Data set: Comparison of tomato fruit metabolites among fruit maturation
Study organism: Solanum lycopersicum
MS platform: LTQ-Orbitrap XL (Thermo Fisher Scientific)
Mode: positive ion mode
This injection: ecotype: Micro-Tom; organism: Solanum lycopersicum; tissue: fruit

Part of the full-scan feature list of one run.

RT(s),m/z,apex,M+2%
974,200.044,4.1e4,-
975,163.060,2.6e5,-
975,212.092,1.9e5,-
975,254.102,1.2e5,-
975,468.244,1.0e5,-
975,161.044,6.5e4,-
975,191.183,5.3e4,-
975,251.034,5.1e4,-
975,130.526,4.5e4,-
975,279.988,4.4e4,-
975,223.118,4.4e4,-
975,216.123,4.1e4,-
975,325.113,3.8e4,-
977,414.233,2.1e5,-
977,550.177,7.2e4,-
977,199.143,4.8e4,-
977,289.165,3.9e4,-
980,393.202,4.5e4,-
982,334.165,6.9e4,-
982,468.205,6.0e4,-
982,738.282,4.6e4,-
984,352.175,1.3e5,-
984,566.244,8.8e4,-
986,380.191,4.7e4,-
988,235.184,8.1e4,-
988,451.123,5.6e4,-
990,689.335,1.1e5,-
990,280.995,4.1e4,-
990,378.043,4.1e4,-
991,446.181,2.1e5,-
991,180.087,1.7e5,-
991,146.081,8.7e4,-
991,238.071,6.1e4,-
993,163.060,2.6e5,-
993,198.097,1.8e5,-
993,204.087,1.6e5,-
993,166.086,1.5e5,-
993,597.181,9.6e4,-
993,104.071,7.1e4,-
993,435.129,4.7e4,-
993,325.113,4.3e4,-
993,327.468,4.0e4,-
995,303.050,2.4e5,-
995,465.103,6.7e4,-
995,765.185,5.1e4,-
995,597.145,4.2e4,-
996,743.178,5.1e4,-
996,391.079,4.5e4,-
996,743.231,4.1e4,-
998,130.050,3.5e5,-
998,254.102,1.5e5,-
998,128.071,1.2e5,-
998,400.244,1.2e5,-
998,248.113,1.0e5,-
998,236.092,6.7e4,-
998,195.085,5.8e4,-
998,231.106,5.8e4,-
998,564.359,5.0e4,-
998,199.145,4.9e4,-
998,327.474,4.9e4,-
998,246.134,4.5e4,-
998,160.097,4.2e4,-
998,216.123,4.2e4,-
998,182.081,3.9e4,-
998,481.110,3.9e4,-
999,250.191,1.0e5,-
999,223.118,4.0e4,-
999,129.055,3.8e4,-
1001,424.218,6.9e4,-
1001,229.122,5.0e4,-
1003,371.206,1.7e5,-
1003,472.254,1.7e5,-
1003,449.178,8.4e4,-
1003,209.154,7.4e4,-
1003,550.286,6.7e4,-
1003,199.143,4.1e4,-
1004,148.638,3.3e5,-
1004,296.270,2.1e5,-
1004,140.125,9.0e4,-
1004,151.112,8.0e4,-
1004,146.165,6.2e4,-
1004,149.140,5.8e4,-
1006,303.090,9.8e4,-
1006,788.297,4.7e4,-
1006,694.234,4.5e4,-
1006,426.233,4.1e4,-
1008,237.087,1.0e5,-
1008,540.244,7.1e4,-
1008,161.044,5.9e4,-
1009,212.092,2.1e5,-
1009,302.233,8.8e4,-
1009,273.076,6.3e4,-
1009,214.107,6.0e4,-
1010,348.186,2.2e5,-
1010,693.350,3.9e4,-
1012,348.274,4.7e4,-
1012,378.185,4.1e4,-
1012,566.775,3.9e4,-
1015,772.448,3.1e5,9
1015,282.112,1.7e5,-
